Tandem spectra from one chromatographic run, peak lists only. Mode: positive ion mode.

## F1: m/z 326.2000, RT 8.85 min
strong (>30%): 207.2112 308.3709 309.3058
medium (5-30%): 165.1321 177.1373 179.1708 195.1304 197.2278 225.2665 266.3354 280.3439 281.3282 294.1613
weak (<5%): 235.0948

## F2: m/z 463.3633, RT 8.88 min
strong (>30%): 376.3972
medium (5-30%): 418.4407 445.6776 446.5055
weak (<5%): 251.2787 375.4250 405.4487 407.3579 417.3395 419.3576 431.3776

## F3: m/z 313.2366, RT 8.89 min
strong (>30%): 283.2688 295.3449
medium (5-30%): 99.1347 143.1620 155.1777 171.1726 191.1738 253.3177 277.3166
weak (<5%): 239.1740 255.1214 266.7341 268.2614 284.0755

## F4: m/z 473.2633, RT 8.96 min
strong (>30%): 253.2010 374.3763 417.4460 441.4724 454.4124 455.4150
medium (5-30%): 265.2526 397.4824 410.3700 413.3437 415.4384 425.4623 427.4887 456.3658

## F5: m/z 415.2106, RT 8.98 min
strong (>30%): 119.1359
medium (5-30%): 127.0255 133.0585 277.1573 295.1985 397.3622
weak (<5%): 91.1129 247.2237 279.2142 351.3459 355.2609 369.3325 383.3372 396.3969

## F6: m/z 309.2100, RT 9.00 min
strong (>30%): 195.1523 277.2332 291.2944
medium (5-30%): 119.1597 173.2135 193.2271 207.2033 235.1442 237.2089 253.2169 263.2660 273.2659 281.2362
weak (<5%): 292.2818

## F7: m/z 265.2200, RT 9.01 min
strong (>30%): 123.1487 127.1666 179.2297 207.1800 219.2629
medium (5-30%): 109.1251 119.1280 133.1338 169.2112 187.2270 195.2384 209.2168 223.2352 233.2607

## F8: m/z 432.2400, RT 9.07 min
strong (>30%): 267.2212 387.2725 414.3539 415.3372
medium (5-30%): 369.4093 372.3097 374.4220 400.4041
weak (<5%): 268.0613 319.2024 321.1917 335.2416 388.1908 397.4446

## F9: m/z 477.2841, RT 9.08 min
strong (>30%): 209.2221
medium (5-30%): 374.4376 377.4507 378.4400 390.4614 432.4816 445.2154 458.4849 459.4664 460.4790
weak (<5%): 375.6792 413.4415 417.5026 433.4116

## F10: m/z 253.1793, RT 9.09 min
strong (>30%): 235.2894
medium (5-30%): 138.1680 139.1132 153.1485 221.1965 236.2393
weak (<5%): 121.1624 133.1126 140.0563 141.1079 154.1735 155.1998 211.1658 225.2578

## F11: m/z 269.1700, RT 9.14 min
strong (>30%): 237.2550 251.3046
medium (5-30%): 123.1393 135.1564 153.1256 213.2499 223.2104 237.9594 251.9443
weak (<5%): 163.1746 167.2073 181.1892

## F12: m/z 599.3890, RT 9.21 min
strong (>30%): 216.1335 302.2575 416.3412 467.4662
medium (5-30%): 138.1121 184.2253 210.2213 216.7550 298.2463 385.3579 424.4893 538.5537 581.5839
weak (<5%): 159.0517

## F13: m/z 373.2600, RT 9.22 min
strong (>30%): 356.3744
medium (5-30%): 251.2253 284.3461 290.2154 298.2558 303.3716 313.3702 315.3676 317.3963 327.3276 330.2131
weak (<5%): 244.2231 271.2580 343.3839

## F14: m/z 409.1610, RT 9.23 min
strong (>30%): 390.4081 391.4208 392.4026
medium (5-30%): 156.1952 254.2875 306.3144 349.3972 363.4011 364.3708 373.3962 376.4453 377.4075 393.4146 394.4349

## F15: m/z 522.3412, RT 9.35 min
strong (>30%): 209.1535 477.4323
medium (5-30%): 464.4609 476.7492 504.5464 505.4644
weak (<5%): 336.2252 409.3990 446.4086 459.4540 462.4910 463.4039 478.5198 490.4918

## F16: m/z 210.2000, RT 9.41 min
strong (>30%): 138.1092
medium (5-30%): 153.1235 192.2213
weak (<5%): 154.1768 175.1608 193.2442

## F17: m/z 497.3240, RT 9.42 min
strong (>30%): 116.1065 410.2193 497.3188
medium (5-30%): 123.1163 440.2076
weak (<5%): 108.8553 138.1262 278.3025 317.2478 336.1317 361.1583 437.3352 439.1831 460.7219

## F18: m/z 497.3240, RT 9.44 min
strong (>30%): 410.3695
medium (5-30%): 436.9102 437.5261 439.4740 465.5010 478.5197 479.4249 480.4112
weak (<5%): 367.3698 384.3285 411.3448 440.4216 451.5169 461.4972

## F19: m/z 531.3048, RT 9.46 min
strong (>30%): 376.3802 387.3408 471.3489 473.4450 499.5166 513.5021
medium (5-30%): 390.4450 454.6931 467.3430 468.3874 486.3805 496.3870 512.5597 514.5148

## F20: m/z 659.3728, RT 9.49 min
strong (>30%): 601.4376 627.3922 641.5025
medium (5-30%): 239.2463 393.3209 453.3831 529.5821 547.6573 561.3361 573.6233 581.1800 599.4991 623.6000 642.5389

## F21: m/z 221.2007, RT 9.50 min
strong (>30%): 203.2262
medium (5-30%): 99.0667 133.1010 147.1838 149.1583 161.1212 163.2122 164.1590 165.1796 177.1658 193.1940
weak (<5%): 121.1545 135.1431 204.2315

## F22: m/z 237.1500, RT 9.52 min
strong (>30%): 121.1468 195.1166 219.2561
medium (5-30%): 149.1087 153.1805 167.1888 177.1805 181.1801 209.2604 220.1544
weak (<5%): 138.1017 151.1771 154.1592

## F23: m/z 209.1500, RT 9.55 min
strong (>30%): 153.0996 191.2432
medium (5-30%): 135.1124 139.1067 149.1795 163.1670 167.1501
weak (<5%): 153.9322

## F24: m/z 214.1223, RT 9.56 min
strong (>30%): 128.1726 138.1718 139.1714 153.1796 155.1837 158.1575
medium (5-30%): 116.1572 133.1346 158.8181 178.2226 178.8316
weak (<5%): 136.1407 141.0840 142.1320

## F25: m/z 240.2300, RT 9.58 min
strong (>30%): 125.9840 142.1404 143.1811 166.2080 195.2490 198.2034 205.2560
medium (5-30%): 95.1135 101.0460 148.0490 156.1863 168.1194 198.8490 211.0582

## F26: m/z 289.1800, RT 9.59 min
strong (>30%): 271.3395
medium (5-30%): 149.0947 167.0881 219.1906 229.2484 231.2629 233.2696 247.1622 253.1685 259.3043 261.3302 272.2708
weak (<5%): 163.1323 177.1995

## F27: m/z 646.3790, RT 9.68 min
strong (>30%): 601.5063
medium (5-30%): 268.2217 401.3675 407.4435 469.4875 529.4489 534.6345 557.5168 583.4872 629.5061
weak (<5%): 402.3773 507.6872 533.6136 628.6525

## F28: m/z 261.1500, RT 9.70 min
strong (>30%): 243.2946
medium (5-30%): 139.0624 149.1111 185.2340 189.1938 205.2593 233.2468
weak (<5%): 175.2260 177.2068

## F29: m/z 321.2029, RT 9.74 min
strong (>30%): 245.2603
medium (5-30%): 245.9586 289.3470

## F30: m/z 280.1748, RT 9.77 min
strong (>30%): 89.0725 145.0978 263.2646
medium (5-30%): 151.0972 207.1863
weak (<5%): 208.2409 232.2686 248.2670

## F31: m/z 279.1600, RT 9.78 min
strong (>30%): 205.1513 233.2812
medium (5-30%): 109.1394 137.1619 149.0801 151.1999 195.2255 201.2402 221.2770 222.2467 223.2612 237.2818 247.2051 262.1764

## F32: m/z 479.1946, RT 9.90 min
strong (>30%): 423.2505
medium (5-30%): 423.8820 434.4346 447.3301
weak (<5%): 367.2344 460.4048 461.3858

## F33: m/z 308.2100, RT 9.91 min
strong (>30%): 290.3050 291.2339
medium (5-30%): 143.9518 170.1465 180.2102 210.2482 231.2924 242.7220 252.2125 263.3300 266.2576 270.7789 272.2094 289.3354

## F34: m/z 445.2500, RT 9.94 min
strong (>30%): 427.3898 428.3399 429.2087
medium (5-30%): 216.2303 230.1313 381.3821 385.3719 387.4777 398.4717 399.3763 400.4690 409.3002 413.4488 430.0859

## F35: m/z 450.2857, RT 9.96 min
strong (>30%): 405.3895 433.3922
medium (5-30%): 377.3837 387.3704 404.2967
weak (<5%): 289.3063 365.3083 376.3986 390.3540 392.4611 394.2572 418.4698 431.5035 434.1536

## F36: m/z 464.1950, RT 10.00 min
strong (>30%): 408.2961 447.3348
medium (5-30%): 216.1986 407.2660 419.4407 445.4873 446.4612
weak (<5%): 362.4063 401.3973 404.4145 418.6524 432.4914 448.4423

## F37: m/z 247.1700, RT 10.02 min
strong (>30%): 229.2171
medium (5-30%): 135.0755 149.1103 177.1386 183.2109 187.2049 189.1602 191.2377 203.1934 219.1830 229.8463
weak (<5%): 151.1783 175.2157 205.2531

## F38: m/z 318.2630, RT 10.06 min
strong (>30%): 300.3065 301.2959
medium (5-30%): 99.1228 149.1668 191.1872 213.1900 219.0609 221.2687 229.2883 234.8685 260.9106 262.0718 283.3284 286.2836

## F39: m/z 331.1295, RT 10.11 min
strong (>30%): 175.0638 231.1276 275.1626
medium (5-30%): 83.1060 181.0596 227.1784 313.3405
weak (<5%): 149.1230 165.1821 175.7841 209.2352 283.2731 301.3339 314.3688

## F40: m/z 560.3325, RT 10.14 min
strong (>30%): 156.1873 174.1801 542.4001
medium (5-30%): 543.5427
weak (<5%): 387.3797 423.2380 424.3376 447.5090 448.5220 497.4601 500.5519 502.4315 515.4908 525.5672

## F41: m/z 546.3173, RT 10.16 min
strong (>30%): 142.1528 160.2014 528.5289
medium (5-30%): 486.5187 527.6515 529.6086
weak (<5%): 469.5288 470.5710 483.4576 485.5456 501.4380 510.6580 514.4968 516.5435

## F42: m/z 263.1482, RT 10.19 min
strong (>30%): 141.0937 245.2590
medium (5-30%): 132.1563 135.1650 141.9852 149.0726 203.2217 205.2586 217.2233 221.2766 233.2643 246.0291
weak (<5%): 219.2225 235.2842

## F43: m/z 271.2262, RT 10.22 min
strong (>30%): 253.2367
medium (5-30%): 149.1896 197.1558 211.2062 215.2151 225.2072 229.2408 235.2151 239.2505 243.2951 254.3047
weak (<5%): 123.0923 187.1700 201.2412

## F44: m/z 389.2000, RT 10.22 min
strong (>30%): 332.1327 333.1351
medium (5-30%): 175.0149 177.0194 277.0718
weak (<5%): 149.0596 176.0186 231.0799 232.0808 233.0841 268.2638 276.0692 330.2051

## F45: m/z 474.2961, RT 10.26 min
strong (>30%): 362.4440 387.3276 456.4797
medium (5-30%): 386.3116 388.2479 411.4558 414.4211 416.4572 417.4248 418.5154 429.4700 438.4536 439.5155 457.5052

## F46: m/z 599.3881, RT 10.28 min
strong (>30%): 184.2268 216.2726 298.3640 302.3505 467.5414 499.4868
medium (5-30%): 385.4358 459.4929 500.0899
weak (<5%): 159.1362 166.2010 184.9232 202.2494 581.6483

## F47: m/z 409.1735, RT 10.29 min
strong (>30%): 391.4624
medium (5-30%): 140.1102 307.2781 308.3213 349.3052 363.4271 364.3044 373.4157 377.4012 390.4438 392.3348
weak (<5%): 306.2609 309.3569 366.3496

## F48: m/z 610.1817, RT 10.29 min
strong (>30%): 355.0689
medium (5-30%): 149.0444 167.0550 221.0836 239.0942 281.0505 285.0090 299.0609 400.9837 415.0352 418.9943
weak (<5%): 225.0423 344.9760 489.0529

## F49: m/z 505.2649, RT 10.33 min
strong (>30%): 390.3824 442.4783 445.3676 460.4769 473.5078 487.3749 488.2831
medium (5-30%): 417.3107 429.5281 433.5143 449.4370 459.6633 469.4366 497.0127

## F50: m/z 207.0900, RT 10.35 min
strong (>30%): 149.0982 189.1549
medium (5-30%): 95.1252 109.1424 121.1419 123.1432 150.1828 163.1326 165.0980 179.2081 190.2278
weak (<5%): 133.0886 147.1868 151.9646

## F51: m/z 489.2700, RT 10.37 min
strong (>30%): 387.3815 471.4290
medium (5-30%): 371.0921 390.3673 426.5122 429.3457 431.4264 443.4607 457.4410 472.4563
weak (<5%): 415.4588 425.7099 433.3428 453.4470

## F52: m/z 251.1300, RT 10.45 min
strong (>30%): 149.0594
medium (5-30%): 123.0802 151.0724 167.0698 180.1096 233.1167 251.1267
weak (<5%): 95.0854 109.1010 121.0281 121.1011 137.0956 233.1523 233.1893

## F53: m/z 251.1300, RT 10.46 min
strong (>30%): 149.0499 233.2339
medium (5-30%): 123.0920 154.1848 167.1351 177.1853 179.1793 191.2000 193.2286 195.1878 205.1768 209.2425 215.2263 234.2171

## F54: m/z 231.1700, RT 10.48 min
strong (>30%): 135.0462 161.0723 175.1069 203.2297 213.2701
medium (5-30%): 121.1384 149.0440 157.1837 171.1794 185.2291 214.2679
weak (<5%): 119.0898 131.1519 201.2303

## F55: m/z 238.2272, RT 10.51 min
strong (>30%): 124.1650 138.1584 196.1296
medium (5-30%): 153.1899 195.0607 196.8956
weak (<5%): 124.9697 127.0727 154.1977 163.7993 205.0240

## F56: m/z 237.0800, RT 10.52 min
strong (>30%): 195.0876 219.2442
medium (5-30%): 153.1636 177.1707 179.2245 181.2323 191.2311 195.8499 209.1189 219.8475
weak (<5%): 154.1721 167.2143 180.2010 201.2004

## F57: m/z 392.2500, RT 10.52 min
strong (>30%): 308.1967 374.2431 392.2534
weak (<5%): 207.1124

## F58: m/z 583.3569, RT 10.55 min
strong (>30%): 168.1200 216.1497 369.3264
medium (5-30%): 196.1712 197.1670 451.4982 523.3934 551.3964 564.7897 565.5452
weak (<5%): 124.1645 298.3306 388.4717 538.4856

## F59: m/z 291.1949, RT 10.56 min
strong (>30%): 107.0853 109.1010 123.1166 135.0801 149.0594 291.1912
medium (5-30%): 121.1009 151.1113 175.1114 203.1428 221.1509 231.1373 231.1734 273.1845

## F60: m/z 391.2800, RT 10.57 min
strong (>30%): 289.1777 306.1807 307.1854
medium (5-30%): 290.1576 373.2336
weak (<5%): 106.9097 149.0605 335.1411

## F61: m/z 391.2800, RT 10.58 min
strong (>30%): 307.2824 374.3643
medium (5-30%): 289.3476 290.2349 306.2744 308.3003 373.3436
weak (<5%): 372.4216 375.0894

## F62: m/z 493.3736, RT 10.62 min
strong (>30%): 392.4569
medium (5-30%): 393.4530 394.4373 476.5680
weak (<5%): 475.7003

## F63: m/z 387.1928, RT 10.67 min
strong (>30%): 331.1300
medium (5-30%): 175.0152 231.0777 275.0675 387.1926

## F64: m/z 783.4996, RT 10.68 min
strong (>30%): 392.3940
medium (5-30%): 308.3197 765.5939
weak (<5%): 590.8883

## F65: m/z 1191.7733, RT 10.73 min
strong (>30%): 368.1292 786.4478 880.0497 883.7325 910.1294 1024.4691 1106.3132 1136.8053 1140.4691 1148.7554
medium (5-30%): 453.4879 601.1970 717.2269 1182.3466

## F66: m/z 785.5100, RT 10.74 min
strong (>30%): 392.3882 393.3738 394.4240 767.5646 777.2782
medium (5-30%): 374.4106 375.4554 578.6794 687.8715 700.4216 722.9484 753.8193 768.5717 769.2620

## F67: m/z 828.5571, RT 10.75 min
strong (>30%): 643.8362 741.8632 743.2899 810.7583
medium (5-30%): 224.1759 436.5342 546.6472 562.4581 584.5460 698.6882 770.6794 803.7474 804.8351 811.7854

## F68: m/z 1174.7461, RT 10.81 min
strong (>30%): 800.8739 821.1421 885.0161 892.4211 925.2128 1006.3069 1037.4194 1089.6958 1115.0623 1138.8461 1142.9994
medium (5-30%): 840.2109 1022.4272 1026.2876

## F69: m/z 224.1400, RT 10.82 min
strong (>30%): 123.1274 152.1538 206.2514
medium (5-30%): 57.0816 125.1338 153.0407 163.0522 165.1897 167.9865 181.2159 182.2023 192.2486 195.2402 208.0546

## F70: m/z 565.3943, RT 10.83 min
strong (>30%): 392.3874 547.5474
medium (5-30%): 156.2045 174.1717 393.0592
weak (<5%): 174.8552

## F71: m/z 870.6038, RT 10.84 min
strong (>30%): 685.7789
medium (5-30%): 803.5771 853.0006
weak (<5%): 532.3708 601.5151 641.7833 760.3584 783.7169 785.6052 801.7349 821.6257 834.9246 837.2983 838.7100

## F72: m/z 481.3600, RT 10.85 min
strong (>30%): 393.3922 394.3881
medium (5-30%): 392.3875 463.4894
weak (<5%): 421.4117

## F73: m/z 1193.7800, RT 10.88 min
strong (>30%): 664.6117 877.3597 908.5271 992.0332 1006.7849 1047.9557 1081.3009 1099.9982 1107.2301 1175.6033 1176.5001
medium (5-30%): 890.2206 977.7408 1109.0493

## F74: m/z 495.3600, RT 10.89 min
strong (>30%): 392.3469
medium (5-30%): 393.3894 394.4835 439.3978 477.4389
weak (<5%): 348.2564 435.4569 437.5345 449.8679 450.5443 451.4336 476.6907 478.4549

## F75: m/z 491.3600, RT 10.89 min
strong (>30%): 100.1119 392.2532
medium (5-30%): 308.1962 374.2427

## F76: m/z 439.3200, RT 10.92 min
strong (>30%): 309.1996 310.2021 376.2494 394.2595
medium (5-30%): 183.0617 308.1960 327.0777 375.2471 383.1403 393.2585
weak (<5%): 100.9546 149.0583 210.1870 374.2487

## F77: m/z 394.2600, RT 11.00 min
strong (>30%): 309.1995 310.2022 376.2492 394.2597
medium (5-30%): 281.1954 308.1980
weak (<5%): 208.1152 225.1440 282.1978 374.2415 375.2469

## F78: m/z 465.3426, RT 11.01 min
strong (>30%): 308.1960 374.2427 392.2530
weak (<5%): 353.2534

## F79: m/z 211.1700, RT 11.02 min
strong (>30%): 123.1421 137.1489 155.1709
medium (5-30%): 152.9977 154.1339 165.9766 168.0174
weak (<5%): 135.1719 143.0174 156.0756 167.0026 184.1857

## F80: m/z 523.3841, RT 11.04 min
strong (>30%): 132.1110 505.3618
medium (5-30%): 393.4754 421.4561 447.5338 449.5486 461.4668 463.3818 465.5477 487.8004 491.3831 506.4557
weak (<5%): 478.4837 514.3969

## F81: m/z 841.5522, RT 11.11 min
strong (>30%): 656.8142 824.8191
medium (5-30%): 450.4773 630.6576 711.6801 721.4995 743.9363 754.8320 756.4929 781.3162 806.5869 809.5425 823.8890 841.5588

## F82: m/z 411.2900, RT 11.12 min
strong (>30%): 233.2373 351.3409 393.4617
medium (5-30%): 267.2345 293.3019 323.3927 353.3969 355.4248 365.4513 367.4098 369.3986 375.4572 379.3871 392.4844

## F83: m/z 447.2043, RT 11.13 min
strong (>30%): 353.3266 391.2827
medium (5-30%): 391.9330 429.4862 431.2772
weak (<5%): 297.2447 335.1388 354.3241 428.4681 430.4774

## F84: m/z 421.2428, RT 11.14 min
strong (>30%): 291.1933 375.2505 376.2585
medium (5-30%): 109.1008 235.1181 236.1261 337.0229 337.1860 393.0855
weak (<5%): 123.0799 140.1429 149.0596 253.1293 320.1842

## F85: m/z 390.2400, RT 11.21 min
strong (>30%): 306.3205
medium (5-30%): 307.2635 362.3695 372.3782

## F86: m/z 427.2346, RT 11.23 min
strong (>30%): 269.2844
medium (5-30%): 108.1376 129.0243 203.2496 293.3306 309.3803 323.3069 353.3992 367.3589 381.4556 393.4411 395.4259 411.3804 419.2808

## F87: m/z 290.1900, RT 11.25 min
strong (>30%): 234.2697 273.2265
medium (5-30%): 150.0537 168.1855 231.2814 232.2696 234.9718
weak (<5%): 167.0115 191.1703 205.2240 245.2694 247.1640 257.3175 261.2580

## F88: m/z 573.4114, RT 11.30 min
strong (>30%): 182.2182
medium (5-30%): 182.9095 384.4041 392.4209 513.3922 515.5383 539.5960 541.5941 555.4442 556.4446 562.6404
weak (<5%): 383.3775 457.4926 528.6205

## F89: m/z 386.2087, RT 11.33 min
strong (>30%): 369.4031
medium (5-30%): 234.9224 330.3354 336.6631 341.4232 351.3782
weak (<5%): 250.2706 303.3641 324.2807 326.3664 327.3142 339.8497 342.3518 377.8315

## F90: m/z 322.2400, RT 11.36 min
strong (>30%): 128.1198 176.2215 201.1923 219.1310 267.7303 274.6963 295.2955

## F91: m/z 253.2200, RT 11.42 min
strong (>30%): 138.1627 139.1651 195.1766 197.2498 236.2598
medium (5-30%): 121.1410 151.1956 169.1880 182.1217 193.2338
weak (<5%): 183.2197 197.9631 226.1298

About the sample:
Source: Homo sapiens
MS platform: LTQ Orbitrap Velos
Treatment: icMERS-CoV infection
Method: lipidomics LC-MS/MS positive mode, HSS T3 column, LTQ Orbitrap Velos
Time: 36 h
Material: primary human airway epithelial cells
Data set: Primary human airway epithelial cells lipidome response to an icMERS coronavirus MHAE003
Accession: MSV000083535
